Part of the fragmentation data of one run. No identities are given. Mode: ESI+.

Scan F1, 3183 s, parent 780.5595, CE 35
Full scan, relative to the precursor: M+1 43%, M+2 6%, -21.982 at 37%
308.3754:60 329.1519:128 336.1840:125 341.1636:43 350.8246:109 379.3151:57 381.2583:116 394.4310:136 403.2362:67 453.6526:53 457.4030:64 474.1409:48 476.0718:128 497.1095:50 500.3879:703 502.3819:319 518.5663:437 520.3139:702 522.2634:55 523.0550:133 548.3911:289 553.6545:53 565.0393:73 566.3668:67 597.4026:999 613.5880:67 618.5535:81 639.3648:155 677.7142:76 697.4832:183 712.4743:46 719.3554:206 721.4423:814 722.7352:75 738.1613:41 762.6898:445

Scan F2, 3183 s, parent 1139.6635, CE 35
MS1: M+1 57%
914.5880:11 1010.5200:45 1053.6724:22 1081.5197:999 1082.5603:43 1111.6062:33 1121.5851:348 1122.6328:16

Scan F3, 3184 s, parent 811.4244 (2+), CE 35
308.2341:19 421.4521:12 439.1588:12 456.2814:12 533.6281:10 538.3497:12 555.2986:11 666.1217:62 666.9370:45 671.5729:12 679.9678:184 680.5735:343 681.4554:22 722.9919:104 723.9095:16 728.2237:55 736.9401:999 737.9366:38 788.3444:137 789.0712:54 793.5977:68 794.4150:27 801.9058:22 994.4067:20 995.5210:35 1065.3784:22 1066.4084:59 1067.4468:17 1136.9734:11 1164.6631:49 1165.6442:99 1166.6052:28 1221.4476:28 1222.5052:56 1223.5020:25 1359.5898:14

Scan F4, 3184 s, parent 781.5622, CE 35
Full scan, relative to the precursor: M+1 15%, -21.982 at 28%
260.2487:180 262.8951:189 271.1832:189 309.2738:177 347.4104:211 387.0729:197 467.7129:150 469.0453:163 497.3831:367 500.3371:828 501.3010:480 502.4006:181 503.2708:283 519.4279:282 521.3451:163 527.5219:144 547.9673:160 548.8292:737 572.4776:172 582.3146:178 597.4961:559 598.5847:889 604.5609:167 609.5214:217 619.3581:455 627.0688:730 641.4780:302 671.4887:591 692.7625:422 721.5488:553 722.3849:999 723.7695:282 729.4666:263 758.2989:709 761.3102:892 763.1346:265

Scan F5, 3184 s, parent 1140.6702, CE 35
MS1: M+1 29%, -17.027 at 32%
914.4694:10 915.4824:12 1010.4677:22 1011.4927:43 1053.5090:17 1054.6156:31 1081.5652:556 1082.5718:999 1083.4900:15 1111.5135:11 1112.6531:33 1121.6351:179 1122.5956:386

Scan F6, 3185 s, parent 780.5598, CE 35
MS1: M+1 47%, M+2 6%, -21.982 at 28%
265.3324:87 282.3470:259 370.2801:350 444.2525:96 469.2358:62 499.2314:292 500.4905:999 502.5071:451 516.1456:175 520.3468:386 521.4191:275 553.1982:878 556.2625:191 558.2137:221 571.3554:77 575.1152:62 582.2297:317 597.2828:384 618.2518:107 622.2728:499 626.5167:100 639.0078:805 641.8226:363 697.3835:762 701.0247:114 717.6723:145 720.9431:574 721.5731:354 724.5348:167 731.1367:574 734.5649:690 740.8574:114 761.7590:377 762.4919:599 763.2479:136 763.8746:288

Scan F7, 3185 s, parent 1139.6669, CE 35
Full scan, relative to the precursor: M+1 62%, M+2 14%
914.5630:12 1010.5215:39 1053.5355:30 1081.5203:999 1082.5129:42 1111.5785:29 1121.5385:412 1122.6152:14

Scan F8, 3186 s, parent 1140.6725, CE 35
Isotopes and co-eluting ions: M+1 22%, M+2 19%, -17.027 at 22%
915.5707:15 1010.5198:26 1011.6006:44 1053.7708:20 1054.5726:27 1081.5424:603 1082.5620:999 1083.6458:21 1111.5902:21 1112.6753:38 1121.7217:262 1122.6180:373

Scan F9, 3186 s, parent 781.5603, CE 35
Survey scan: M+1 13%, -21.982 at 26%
264.3036:127 282.1658:135 308.9381:107 425.2914:278 440.4617:139 451.3462:224 483.0901:132 500.7545:372 501.4471:756 502.5253:164 503.3430:342 518.5333:120 519.4488:140 520.5653:131 521.3571:243 549.0637:476 555.0109:227 556.2029:264 559.1885:261 597.3636:286 640.5202:248 645.4293:139 675.4128:136 682.8860:224 698.2267:120 712.3323:267 721.1627:472 722.3904:687 737.1564:149 739.6866:143 754.6968:111 758.0605:162 761.5019:987 763.3613:999 764.3431:379 779.5760:307

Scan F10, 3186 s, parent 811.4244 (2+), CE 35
308.1363:24 439.0454:12 538.3273:19 665.8105:31 666.4843:119 671.5436:14 680.3758:656 681.5031:36 722.3482:33 723.1256:125 727.7156:20 728.3970:43 736.8185:999 737.5265:235 780.2073:14 788.3165:176 789.0773:81 792.8557:12 793.6800:106 794.6268:19 801.6021:14 802.2216:33 994.4131:19 995.4894:33 996.5298:12 1065.3722:41 1066.4563:72 1067.5642:20 1164.6515:106 1165.5537:141 1166.5111:48 1221.5018:32 1222.5454:79 1223.6016:25 1359.5485:23 1360.5966:12

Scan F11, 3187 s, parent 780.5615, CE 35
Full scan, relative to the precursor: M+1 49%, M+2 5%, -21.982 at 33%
313.2645:46 335.2390:83 338.1113:173 425.2693:147 486.2101:169 500.3865:131 502.3801:999 511.0939:80 518.3212:245 520.2905:259 522.3537:115 528.7920:24 548.4341:676 550.2936:53 551.5839:32 557.9544:245 571.0402:269 582.5350:98 587.6428:36 597.5339:197 621.5581:51 638.9563:120 645.9177:95 650.5437:186 667.7826:145 682.7285:315 697.4438:36 698.5400:171 718.5789:68 721.5173:826 724.2789:95 730.8314:46 748.3721:84 761.6752:70 765.0982:46

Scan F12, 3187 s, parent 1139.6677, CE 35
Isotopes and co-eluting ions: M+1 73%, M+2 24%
879.4299:11 914.5704:17 1010.6428:33 1053.5730:30 1081.5562:999 1082.6171:35 1111.6206:34 1121.5880:405 1122.5906:11

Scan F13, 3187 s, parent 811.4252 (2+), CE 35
308.2545:23 421.3558:16 439.2242:12 456.2267:16 533.7033:11 538.3282:13 539.2608:11 555.2525:11 627.3026:11 666.2259:108 666.9616:26 671.7782:28 680.2360:437 680.9890:136 722.7964:107 723.5440:34 728.0748:50 736.9238:999 737.9278:53 788.4829:202 793.6755:80 794.4407:34 802.0975:45 994.3938:25 995.4717:32 1065.4313:46 1066.4506:55 1067.4508:28 1137.4847:13 1148.1201:11 1164.4828:49 1165.5312:155 1166.5757:50 1221.5911:31 1222.5277:61 1223.6351:23

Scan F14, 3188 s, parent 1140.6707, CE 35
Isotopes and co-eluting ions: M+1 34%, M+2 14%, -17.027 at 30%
914.5283:13 1010.5322:25 1011.6185:43 1053.4845:18 1054.6455:28 1081.5586:696 1082.5715:999 1083.5579:24 1111.4984:17 1112.5828:25 1121.6027:282 1122.5812:411

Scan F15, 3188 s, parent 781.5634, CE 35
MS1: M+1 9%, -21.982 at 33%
309.2669:157 309.9218:241 394.3489:84 401.1848:104 423.5046:149 500.3782:634 501.3597:239 502.3660:351 503.4806:352 518.4268:324 519.3318:194 520.4380:307 521.3472:223 524.5090:65 548.4481:152 553.5788:126 554.5002:311 572.5806:154 598.4316:224 600.3188:154 617.6326:91 619.4372:172 625.4321:87 639.8094:65 645.3528:293 647.1218:126 655.3318:103 663.5300:134 721.4081:435 722.2261:999 745.2092:145 750.1445:89 758.4579:117 761.3233:158 763.3268:718 764.2401:102

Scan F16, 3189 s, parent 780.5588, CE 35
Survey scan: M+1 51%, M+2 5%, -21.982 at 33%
291.0812:104 307.0288:72 308.8964:226 319.1382:95 345.3959:27 407.1967:142 453.0054:110 494.3268:160 498.2658:72 500.4135:622 502.4041:439 518.2117:613 520.2927:258 524.7676:86 548.3809:571 549.2610:66 559.2457:117 572.2477:140 596.9687:65 597.7151:199 609.4404:29 631.1000:124 639.3088:91 645.7898:57 661.9092:117 667.7173:43 671.8414:102 682.2939:61 693.5004:45 696.7957:29 697.5234:88 698.4517:45 721.3484:999 722.5138:102 762.2141:246 763.3326:178

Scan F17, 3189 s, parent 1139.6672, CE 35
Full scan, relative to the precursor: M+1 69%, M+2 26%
914.5236:13 1010.4088:42 1053.5583:29 1081.5715:999 1082.6110:35 1111.6398:24 1121.6023:382 1122.5789:24

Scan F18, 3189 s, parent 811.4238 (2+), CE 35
308.1735:16 538.1870:15 665.9645:34 666.5646:88 671.6149:10 680.2489:415 681.0186:116 722.9836:131 724.0031:11 727.8895:45 728.6777:16 736.9568:999 737.9496:34 780.1439:12 781.4914:11 788.5658:189 789.5024:16 793.6691:67 794.4343:18 802.1182:26 994.3951:17 995.4581:27 1065.4819:39 1066.5295:58 1067.4540:18 1164.5029:51 1165.4939:139 1166.4966:52 1221.6548:33 1222.5277:66 1223.4937:26 1359.3754:14

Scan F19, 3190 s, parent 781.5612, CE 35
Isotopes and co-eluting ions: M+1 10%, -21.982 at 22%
323.7093:174 334.3985:124 444.3489:378 469.4597:294 470.2548:134 476.9430:153 478.3439:121 489.4394:127 500.2167:816 501.1974:999 502.6122:690 503.5609:434 518.4343:374 519.3132:412 520.2485:551 521.3549:285 534.3538:172 547.2875:131 577.5044:125 582.6443:231 598.3672:815 617.4131:189 619.0012:360 639.2874:179 645.4995:187 665.6625:127 666.5378:124 668.8079:233 670.8215:533 721.1639:777 722.3403:704 728.8315:446 734.6016:172 737.3137:295 761.4816:872 763.6846:376

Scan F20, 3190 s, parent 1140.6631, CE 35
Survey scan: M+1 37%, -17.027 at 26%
915.5426:14 1010.5439:23 1011.5742:38 1053.6185:15 1054.5756:29 1081.6282:524 1082.5909:999 1083.4882:15 1111.6631:21 1112.6107:26 1121.7020:225 1122.6128:399

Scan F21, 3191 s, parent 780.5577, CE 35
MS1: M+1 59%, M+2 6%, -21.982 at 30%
307.3783:173 309.3747:265 332.8766:169 353.4031:234 421.2788:218 443.2717:117 457.9392:148 500.5320:999 502.2814:804 509.3595:161 518.3414:583 520.4957:225 522.3155:197 524.2513:154 548.0367:585 558.4409:108 565.3855:217 580.4590:187 594.4553:138 597.3196:342 600.1066:248 646.2963:162 652.0766:146 692.1860:130 697.3044:156 698.9935:222 700.3768:247 721.4651:884 731.3214:181 734.1771:269 737.4354:143 750.4628:131 752.3145:109 757.0455:227 762.6796:143 763.5677:192

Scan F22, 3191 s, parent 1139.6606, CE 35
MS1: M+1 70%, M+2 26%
914.5476:13 1010.4944:40 1053.5310:23 1081.5657:999 1082.4938:34 1111.4985:28 1121.5959:398 1122.5634:12

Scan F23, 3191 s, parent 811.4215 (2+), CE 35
308.2225:32 421.3444:13 439.2549:20 456.3497:16 538.4152:15 555.2745:13 665.7687:40 666.4616:127 671.3179:16 672.0198:17 680.3885:620 681.4650:49 714.2350:17 723.0104:172 727.9113:31 728.6903:31 736.4449:186 737.1852:999 780.0516:24 781.2648:12 788.3828:197 789.1206:62 793.5983:137 794.4979:43 802.2321:39 994.4653:18 995.4749:39 1065.4569:33 1066.5662:69 1067.5938:16 1164.5311:74 1165.5596:184 1166.6074:74 1221.8909:47 1222.6119:60 1223.5200:23

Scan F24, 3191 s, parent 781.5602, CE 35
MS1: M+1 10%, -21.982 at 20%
307.2475:230 329.2121:173 403.2484:225 422.4302:203 437.2175:188 500.9088:352 501.5151:440 502.4100:476 503.3104:217 518.3370:523 520.9290:249 549.0474:617 553.4492:211 576.4207:271 577.4804:169 582.5289:192 583.5283:166 598.8397:283 619.7122:334 623.5048:267 626.2646:229 626.8979:231 645.6326:157 650.3652:205 653.2653:197 683.6520:264 698.6034:233 721.4063:604 722.1190:418 723.0380:267 735.3531:193 758.0954:199 759.7739:169 761.4200:999 762.8265:419 763.4437:165

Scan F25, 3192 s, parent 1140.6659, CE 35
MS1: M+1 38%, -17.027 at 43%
879.5426:11 914.5051:15 1010.5728:32 1011.5538:41 1053.5220:22 1054.6477:25 1078.6432:10 1081.5470:887 1082.5569:999 1083.5076:15 1111.5712:20 1112.6687:34 1121.5822:345 1122.5857:378

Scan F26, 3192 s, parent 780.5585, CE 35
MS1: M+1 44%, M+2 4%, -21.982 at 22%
282.8167:73 302.3699:52 307.3639:174 309.2905:182 317.2288:83 321.3630:47 468.8531:136 497.3940:143 498.4844:40 500.4823:394 502.4781:526 518.2391:154 520.2523:388 521.4927:56 548.3602:184 562.3217:23 572.2644:116 577.1441:55 582.4771:138 583.6017:47 597.5894:130 633.6175:113 639.3227:184 640.3255:56 645.5002:136 655.5607:82 682.7534:89 697.4952:289 699.4617:66 716.5031:128 721.4337:999 759.9844:77 762.5869:39

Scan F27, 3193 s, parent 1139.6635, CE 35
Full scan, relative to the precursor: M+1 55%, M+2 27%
879.5254:11 914.4895:12 1010.5894:46 1053.5146:30 1081.5348:999 1082.6438:24 1111.5217:40 1121.5980:423 1122.6976:10

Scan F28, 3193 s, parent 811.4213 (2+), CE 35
308.3016:23 439.1324:19 456.3531:22 538.2247:18 555.2017:17 665.9681:47 666.5996:137 671.6453:19 680.3948:663 681.4227:33 682.2227:13 722.8468:138 723.5146:45 727.6149:15 728.4092:52 736.7764:999 737.3836:247 737.9999:41 780.2006:24 788.5547:254 789.5072:13 793.7037:107 794.4628:29 802.1789:41 994.5057:24 995.5288:34 1065.2371:35 1066.4639:82 1067.5574:24 1164.5006:83 1165.4680:212 1166.4528:65 1221.4911:42 1222.5780:88 1223.5266:15 1359.6615:14

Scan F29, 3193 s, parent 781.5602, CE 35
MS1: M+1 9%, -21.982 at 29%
308.3612:274 333.1491:72 401.2798:62 404.2250:79 425.2892:164 460.7708:89 465.3046:68 469.0792:120 500.3237:641 501.3187:414 502.2470:110 503.3455:166 518.0941:72 519.4163:145 520.3132:114 548.4354:65 574.4560:139 582.3807:62 590.8932:83 597.3801:63 598.5526:222 599.3651:128 612.2711:77 640.2587:124 645.8902:218 675.3628:81 722.2117:999 723.6779:75 729.2066:62 735.3265:61 736.9958:61 744.8680:121 761.5908:892 763.4658:199 772.1766:151 779.4589:75

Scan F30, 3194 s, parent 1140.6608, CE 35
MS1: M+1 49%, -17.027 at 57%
879.2924:10 880.4377:13 914.5206:11 915.4646:13 1010.5157:43 1011.5991:39 1053.6582:22 1054.6367:28 1081.5334:999 1082.5796:957 1083.5601:17 1111.5872:29 1112.6670:29 1121.6018:372 1122.5879:389

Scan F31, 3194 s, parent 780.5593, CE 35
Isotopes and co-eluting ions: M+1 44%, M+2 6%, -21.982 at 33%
267.1202:197 309.2216:94 391.7286:149 394.2785:55 405.2771:60 425.4024:159 455.4621:217 474.9414:75 484.4037:76 498.3183:290 500.1465:481 502.3623:549 515.9628:179 518.4080:183 521.4420:291 547.8788:442 553.8128:368 569.8889:299 597.5865:505 603.5500:364 607.4531:63 608.9093:110 617.5386:50 618.4817:117 621.7853:376 639.2128:999 639.8386:135 645.6135:50 697.4042:289 706.1365:50 721.4854:874 728.4534:357 762.3547:158 763.4055:217

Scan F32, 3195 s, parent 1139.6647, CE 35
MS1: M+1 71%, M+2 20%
914.5610:17 1010.5024:38 1053.4976:30 1077.7108:11 1081.5491:999 1082.6367:26 1111.5354:25 1121.5928:389 1122.6227:15

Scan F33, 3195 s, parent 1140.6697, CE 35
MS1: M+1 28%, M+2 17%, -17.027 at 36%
879.5199:10 914.5347:13 1010.5520:42 1011.6106:27 1053.6219:27 1054.6754:23 1081.6316:999 1082.5724:699 1083.4873:11 1111.6104:26 1112.5934:19 1121.5594:386 1122.5833:280

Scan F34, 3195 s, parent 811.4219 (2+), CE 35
308.2288:13 439.2064:14 456.1996:29 537.7793:13 555.2226:13 657.6182:21 666.1742:176 666.9454:66 671.4864:17 680.2359:621 680.9919:171 714.6136:16 722.9822:167 727.9614:64 728.8930:15 736.7831:999 737.4570:381 788.5264:247 789.5162:17 793.3997:41 794.0456:106 802.0661:36 994.4965:28 995.4968:41 1065.4539:31 1066.4667:94 1067.4861:16 1137.5826:14 1164.6633:115 1165.5554:169 1166.4946:73 1221.4626:32 1222.5537:88 1223.6377:31 1359.4749:21 1360.4500:13

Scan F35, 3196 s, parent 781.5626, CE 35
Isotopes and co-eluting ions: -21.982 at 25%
295.1164:259 408.3925:375 444.3509:129 459.0172:161 478.2307:151 485.1765:388 500.3370:999 501.6024:857 502.5083:402 503.3925:154 519.0837:219 520.3478:152 521.2157:281 529.6156:287 548.4327:411 572.1774:100 582.3364:221 597.4808:84 640.4273:90 646.6489:101 654.0048:100 671.3761:323 672.5612:110 686.1669:99 698.5834:130 707.5238:155 717.1767:264 721.5082:610 722.4826:582 729.6769:125 738.3287:104 745.2807:315 761.6661:564 763.5549:446 764.6740:98 765.8947:197

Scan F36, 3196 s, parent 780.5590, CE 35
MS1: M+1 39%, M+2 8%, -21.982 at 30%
243.1400:122 284.0059:169 309.3224:217 339.2533:143 441.2141:291 458.6903:185 463.4235:93 482.3739:74 488.6971:135 500.3631:624 502.4190:997 503.1707:79 518.3373:191 520.4612:667 521.9286:544 548.1185:546 548.8454:908 551.2384:109 562.0381:67 587.4135:139 597.5291:367 632.2050:89 638.5515:483 639.5740:62 662.0005:65 674.3088:206 679.3682:92 681.5356:114 682.1428:92 697.5420:682 698.1855:75 721.3129:999 722.4234:247 723.6631:97 724.5942:292 762.8279:901

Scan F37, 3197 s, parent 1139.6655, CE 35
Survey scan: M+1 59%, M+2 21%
914.5182:10 1010.5099:48 1053.5627:37 1081.5271:999 1082.5240:33 1111.6351:26 1121.5873:408 1122.6387:11

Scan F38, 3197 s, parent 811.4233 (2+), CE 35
308.3040:23 456.3249:20 538.3421:13 666.2363:111 666.9426:32 672.0378:15 679.9123:130 680.5449:409 681.4145:33 722.3837:22 723.0130:91 727.8555:26 728.5700:27 736.9274:999 738.0046:33 779.7303:14 788.2663:127 789.0417:78 793.1982:24 794.0305:48 801.8348:28 802.6138:24 994.4561:30 995.4521:37 1065.6704:32 1066.4731:57 1067.4916:17 1137.5582:14 1164.4883:67 1165.5179:132 1166.4996:63 1221.6030:26 1222.5347:76 1223.5381:16 1359.6683:14 1360.6488:12

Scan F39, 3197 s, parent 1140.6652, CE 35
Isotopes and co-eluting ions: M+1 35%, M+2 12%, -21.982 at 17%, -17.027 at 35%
914.5592:11 1010.5166:21 1011.5198:40 1053.5504:16 1054.6697:33 1081.6113:609 1082.5701:999 1083.4497:17 1111.6389:19 1112.5896:26 1121.5809:209 1122.5472:410

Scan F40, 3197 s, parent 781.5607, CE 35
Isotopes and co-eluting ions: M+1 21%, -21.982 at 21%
276.7090:168 307.8698:133 309.3674:193 358.4244:178 456.2246:205 475.4340:436 487.4710:278 498.3739:162 500.4220:208 501.4582:515 502.3973:484 503.3282:262 520.4928:850 521.4161:373 522.3928:146 549.1012:854 553.2441:493 555.3941:756 565.2733:163 572.2344:262 572.9768:218 582.7968:349 598.6279:343 617.8544:312 640.4458:367 645.3250:186 678.5882:221 694.4643:276 717.8731:136 721.3764:692 722.4103:999 737.3085:279 738.5288:319 758.6058:412 761.4708:605 762.9116:428

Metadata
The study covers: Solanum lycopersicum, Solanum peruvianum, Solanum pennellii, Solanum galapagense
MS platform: LTQ-FT (Thermo Fisher Scientific)
Sample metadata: organism: Solanum lycopersicum; cultivar: Micro-Tom; tissue: fruit
Dataset: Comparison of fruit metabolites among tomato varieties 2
